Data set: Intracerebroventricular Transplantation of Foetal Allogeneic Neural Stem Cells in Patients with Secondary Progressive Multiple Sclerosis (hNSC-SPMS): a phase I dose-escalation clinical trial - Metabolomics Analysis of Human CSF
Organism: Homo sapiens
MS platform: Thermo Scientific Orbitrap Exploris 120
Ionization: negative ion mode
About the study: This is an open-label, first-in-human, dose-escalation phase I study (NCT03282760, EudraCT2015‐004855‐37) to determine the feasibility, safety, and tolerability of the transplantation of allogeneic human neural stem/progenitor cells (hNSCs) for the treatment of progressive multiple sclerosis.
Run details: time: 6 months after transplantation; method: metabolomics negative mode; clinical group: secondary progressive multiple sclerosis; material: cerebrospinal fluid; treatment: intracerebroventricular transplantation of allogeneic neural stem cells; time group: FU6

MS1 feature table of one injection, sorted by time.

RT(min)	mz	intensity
1.92	301.0057	1.0e6
1.92	301.0601	7.1e5
1.92	226.0247	6.7e5
1.92	278.0150	3.4e5
1.92	288.0437	3.2e5
1.92	373.0451	2.7e5
1.92	375.0245	2.0e5
1.92	102.9568	1.9e5
1.92	303.0027	1.5e5
1.92	298.0466	1.3e5
1.92	522.1376	1.1e5
1.93	593.1223	1.2e5
1.93	359.1872	1.1e5
1.93	151.0064	8.7e5
1.93	91.0221	6.3e5
1.93	461.1161	6.2e5
1.93	212.0459	4.2e5
1.93	74.9908	3.0e5
1.93	281.9796	2.0e5
1.93	355.0107	1.9e5
1.93	380.0327	1.4e5
1.93	358.9933	1.3e5
1.93	160.9355	1.2e5
1.93	255.1602	1.1e5
1.93	418.3255	1.0e5
1.93	641.0907	7.1e4
1.93	129.9758	6.6e4
1.93	251.1288	6.1e4
1.94	126.9647	5.8e5
1.94	353.0136	4.6e5
1.94	307.1585	4.0e5
1.94	136.8632	3.1e5
1.94	309.1531	1.7e5
1.94	166.9937	1.6e5
1.94	315.1450	1.3e5
1.94	367.0139	1.1e5
1.94	317.0370	1.0e5
1.94	181.0870	9.3e4
1.94	177.0921	8.6e4
1.94	262.0979	7.5e5
1.94	237.0621	6.1e5
1.94	253.0933	2.9e5
1.94	256.2363	2.3e5
1.94	329.1970	2.2e5
1.94	238.0979	1.7e5
1.94	463.1126	1.6e5
1.94	322.1187	1.6e5
1.94	295.0859	1.5e5
1.94	375.1663	1.3e5
1.94	167.8361	1.1e5
1.94	371.0659	6.6e4
1.95	300.0256	9.5e5
1.95	181.0358	6.6e5
1.95	359.0655	5.0e5
1.95	227.0219	4.2e5
1.95	227.0044	3.7e5
1.95	283.1039	3.1e5
1.95	227.0413	2.4e5
1.95	467.1236	1.8e5
1.95	345.0498	1.6e5
1.95	167.0201	1.6e5
1.95	74.9900	1.3e5
1.95	314.0827	1.2e5
1.95	177.0407	1.1e5
1.95	335.0212	1.0e5
1.95	523.1342	8.4e4
1.95	304.0347	7.7e4
1.95	111.0452	6.4e4
1.95	279.0126	1.1e6
1.95	291.0158	9.5e5
1.95	144.0455	3.0e5
1.95	306.0309	2.5e5
1.95	462.1157	2.3e5
1.95	138.0197	2.0e5
1.95	313.1145	1.9e5
1.95	319.1038	1.9e5
1.95	289.0412	1.8e5
1.95	169.0870	1.7e5
1.95	280.0122	1.3e5
1.95	208.1092	9.5e4
1.95	227.1288	7.6e4
1.96	222.1211	7.4e5
1.96	601.3231	3.5e5
1.96	275.1686	1.5e5
1.96	215.0328	1.1e5
1.96	171.1391	1.1e5
1.96	329.1606	6.5e4
1.96	373.2027	6.4e4
1.96	237.0984	1.0e6
1.96	143.1078	6.9e5
1.96	146.9660	2.4e5
1.96	182.9886	1.5e5
1.96	271.1551	1.5e5
1.96	238.8774	6.7e4
1.96	325.2026	5.9e4
1.96	323.1687	1.3e5
1.96	162.1037	9.4e4
1.97	123.9021	5.1e5
1.97	393.1717	3.7e5
1.97	379.1561	3.0e5
1.97	235.0647	2.0e5
1.97	167.8366	1.7e5
1.97	99.0065	9.4e4
1.97	228.9905	9.2e4
1.97	401.2181	7.2e4
1.97	301.0601	1.2e6
1.97	279.1636	1.1e6
1.97	150.9888	3.1e5
1.97	369.1272	2.9e5
1.97	226.9869	2.4e5
1.97	91.0220	2.3e5
1.97	302.0592	2.0e5
1.97	256.1918	1.3e5
1.97	396.1463	1.2e5
1.97	171.8316	7.5e4
1.97	475.1747	6.5e4
1.97	75.0088	6.2e4
1.98	299.0265	1.0e6
1.98	223.0204	9.8e4
1.98	305.2156	8.5e5
1.98	329.2333	1.6e5
1.98	312.7312	1.4e5
1.98	314.7289	9.8e4
1.98	310.7333	8.0e4
1.98	162.1000	6.6e4
1.99	223.7983	1.2e6
1.99	221.8005	1.0e6
1.99	161.1004	9.8e5
1.99	207.1058	7.4e5
1.99	225.7958	6.7e5
1.99	125.9004	2.5e5
1.99	253.0753	2.2e5
1.99	156.0667	1.6e5
1.99	445.2961	9.5e4
1.99	277.1805	9.0e4
1.99	114.9363	7.3e4
1.99	223.1183	5.2e5
1.99	147.9465	4.3e5
1.99	136.8632	3.6e5
1.99	332.1739	1.4e5
1.99	337.1845	1.1e5
1.99	355.1959	1.0e5
1.99	94.9806	8.9e4
1.99	307.1551	8.6e4
1.99	251.0777	7.6e4
2.00	212.8347	2.4e5
2.00	214.8328	2.4e5
2.00	383.1428	2.4e5
2.00	149.9447	1.9e5
2.00	227.2017	1.2e5
2.00	190.0509	1.1e5
2.00	385.1399	1.1e5
2.00	127.8973	1.1e5
2.00	410.1621	1.0e5
2.00	397.2265	1.3e6
2.00	150.0019	4.2e5
2.00	407.1873	3.2e5
2.00	129.0921	2.2e5
2.00	239.0233	1.2e5
2.00	171.8320	1.1e5
2.00	216.8304	9.5e4
2.00	236.8792	8.6e4
2.00	165.8374	6.5e4
2.00	253.1445	6.3e4
2.01	441.2528	5.8e5
2.01	257.1758	4.7e5
2.01	323.1900	3.4e5
2.01	269.2122	1.0e5
2.01	806.0497	6.0e4
2.01	641.0906	6.0e4
2.01	199.1340	6.7e5
2.01	227.7936	1.9e5
2.01	805.7151	9.0e4
2.01	172.9580	6.6e4
2.01	191.0563	6.4e4
2.01	318.0361	8.6e5
2.01	161.0458	7.0e5
2.01	355.0106	6.8e5
2.01	319.0339	5.8e5
2.01	178.0768	5.5e5
2.01	275.1141	5.2e5
2.01	261.0984	5.0e5
2.01	329.2882	3.2e5
2.01	380.0325	3.1e5
2.01	321.1196	2.9e5
2.01	415.2339	2.7e5
2.01	91.0220	2.5e5
2.01	354.0126	2.5e5
2.01	722.6868	2.3e5
2.01	269.1759	1.3e5
2.01	103.9567	1.3e5
2.01	244.9974	1.1e5
2.01	723.0216	1.0e5
2.01	573.3292	9.7e4
2.01	431.0322	8.2e4
2.01	311.0907	7.2e4
2.01	384.1761	6.2e4
2.02	708.3488	9.7e5
2.02	403.1970	2.5e5
2.02	302.0049	2.2e5
2.02	313.0422	1.9e5
2.02	336.9824	1.9e5
2.02	347.0111	1.5e5
2.02	409.2362	1.4e5
2.02	389.1816	1.4e5
2.02	653.3013	1.3e5
2.02	282.9949	1.1e5
2.02	281.2486	1.1e5
2.02	111.0452	7.5e4
2.02	291.1601	7.0e4
2.02	115.0037	6.9e4
2.02	185.1547	6.7e4
2.02	80.9169	4.5e5
2.02	179.9858	4.3e5
2.02	397.1586	2.2e5
2.02	211.1339	9.5e4
2.02	273.0751	9.4e4
2.02	371.0839	8.4e4
2.02	303.1814	8.2e4
2.02	251.1140	7.2e4
2.03	307.1947	6.7e5
2.03	175.0765	2.0e5
2.03	445.2961	1.6e5
2.03	236.1054	1.6e5
2.03	358.9933	1.2e5
2.03	361.1646	8.7e4
2.03	367.0294	7.1e4
2.03	337.2056	1.3e6
2.03	300.0256	5.1e5
2.03	237.0441	4.6e5
2.03	335.1173	4.0e5
2.03	259.1191	2.8e5
2.03	285.1707	2.8e5
2.03	444.1418	1.2e5
2.03	455.2674	7.8e4
2.03	285.0831	6.6e4
2.03	372.1391	6.0e4
2.04	316.0745	4.4e5
2.04	167.0202	2.3e5
2.04	277.1297	2.0e5
2.04	291.0312	1.8e5
2.04	227.0219	1.3e5
2.04	112.9225	9.8e4
2.04	309.1704	9.1e4
2.04	255.1602	9.0e4
2.04	447.1685	7.2e4
2.04	314.0827	6.9e4
2.04	302.0226	6.2e4
2.04	473.2828	9.2e5
2.04	277.1446	6.5e5
2.04	270.2075	6.0e5
2.04	427.0324	4.4e5
2.04	391.0557	1.2e5
2.04	917.9810	1.1e5
2.04	655.1591	7.7e4
2.04	183.1026	6.5e4
2.04	199.0975	6.4e4
2.04	311.9814	6.2e4
2.05	374.0440	8.3e5
2.05	381.2317	7.7e5
2.05	417.2107	6.4e5
2.05	375.0419	5.7e5
2.05	158.0612	3.6e5
2.05	429.1801	2.8e5
2.05	182.9549	2.3e5
2.05	417.1556	8.8e4
2.05	357.1227	2.6e5
2.05	152.0354	1.5e5
2.05	454.0515	1.3e5
2.05	129.9758	8.0e4
2.05	163.0765	1.1e6
2.05	321.2106	6.1e5
2.05	191.0714	1.3e5
2.05	265.0933	1.2e5
2.05	158.9099	1.1e5
2.05	433.0120	1.1e5
2.05	378.2938	7.8e4
2.05	330.2917	7.2e4
2.06	275.1140	1.2e6
2.06	215.1653	7.8e5
2.06	357.0138	7.1e5
2.06	241.0389	4.0e5
2.06	469.2827	3.8e5
2.06	317.0726	3.7e5
2.06	227.1653	3.3e5
2.06	335.1353	2.9e5
2.06	283.0495	2.3e5
2.06	390.2949	2.3e5
2.06	256.0541	1.9e5
2.06	239.0233	1.8e5
2.06	243.1603	1.6e5
2.06	125.8990	1.4e5
2.06	271.8877	1.2e5
2.06	917.4787	1.1e5
2.06	363.2390	1.0e5
2.06	342.1779	9.9e4
2.06	497.1287	9.6e4
2.06	594.1229	8.0e4
2.06	180.9568	4.9e5
2.06	114.9341	2.2e5
2.06	411.0012	2.0e5
2.06	116.9725	1.7e5
2.06	284.2676	1.6e5
2.06	403.2702	7.6e4
2.06	385.1715	6.8e4
2.07	305.0314	1.2e6
2.07	352.0331	9.4e5
2.07	291.0159	9.3e5
2.07	631.1226	7.9e5
2.07	489.2776	6.4e5
2.07	301.0410	6.4e5
2.07	318.0540	2.7e5
2.07	329.2334	2.3e5
2.07	155.0018	2.2e5
2.07	177.0557	2.1e5
2.07	405.3043	1.8e5
2.07	429.0504	1.8e5
2.07	306.0308	1.7e5
2.07	292.0152	1.4e5
2.07	371.0658	1.4e5
2.07	380.0499	1.3e5
2.07	66.0098	1.2e5
2.07	412.9562	1.0e5
2.07	431.2276	1.0e5
2.07	285.2072	9.6e4
2.07	302.0404	9.6e4
2.07	427.1821	8.9e4
2.07	100.9046	6.4e4
2.07	229.1809	7.7e5
2.07	378.0533	6.4e5
2.07	247.8430	4.2e5
2.07	443.1959	3.2e5
2.07	871.6913	2.9e5
2.07	366.1676	2.6e5
2.07	820.6075	1.9e5
2.07	397.0607	1.8e5
2.07	160.0377	1.4e5
2.07	248.0799	1.4e5
2.07	387.2865	1.3e5
2.07	383.0451	1.2e5
2.07	138.8602	1.1e5
2.07	281.0151	1.1e5
2.07	121.9440	9.5e4
2.07	118.0159	7.5e4
2.07	819.5950	7.1e4
2.07	143.9915	6.3e4
2.07	793.1674	6.2e4
2.08	237.1497	1.1e6
2.08	401.3021	1.1e6
2.08	198.0594	5.5e5
2.08	65.0145	2.3e5
2.08	377.2577	1.7e5
2.08	171.8317	1.6e5
2.08	118.9696	9.5e4
2.08	138.9651	9.1e4
2.08	191.1078	8.1e4
2.08	269.2487	7.3e4
2.08	277.1110	7.0e4
2.08	160.9076	6.9e4
2.08	305.0671	9.0e5
2.08	237.0440	6.7e5
2.08	341.0437	6.1e5
2.08	134.8661	5.9e5
2.08	379.0502	4.4e5
2.08	317.0613	2.2e5
2.08	269.8895	1.5e5
2.08	87.0452	1.0e5
2.08	501.1107	8.5e4
2.08	435.2782	8.4e4
2.09	255.0546	1.3e6
2.09	213.1496	7.6e5
2.09	301.0058	7.1e5
2.09	271.1915	5.7e5
2.09	417.3222	4.4e5
2.09	293.1758	2.2e5
2.09	301.0601	2.2e5
2.09	215.0514	2.1e5
2.09	219.1027	1.6e5
2.09	893.1556	1.6e5
2.09	249.8406	1.5e5
2.09	872.6943	1.5e5
2.09	257.0515	1.4e5
2.09	818.5915	1.2e5
2.09	241.1810	1.2e5
2.09	669.1205	1.1e5
2.09	593.3730	9.7e4
2.09	451.2915	8.4e4
2.09	536.3807	8.2e4
2.09	313.2386	8.0e4
2.09	303.0025	7.9e4
2.09	521.2194	7.9e4
2.09	216.8538	7.6e4
2.09	797.1263	7.6e4
2.09	393.1043	7.2e4
2.09	869.6751	7.0e4
2.09	523.1342	6.5e4
2.09	527.2533	6.1e4
2.09	187.0976	6.1e4
2.09	361.0632	1.1e6
2.09	245.8450	3.8e5
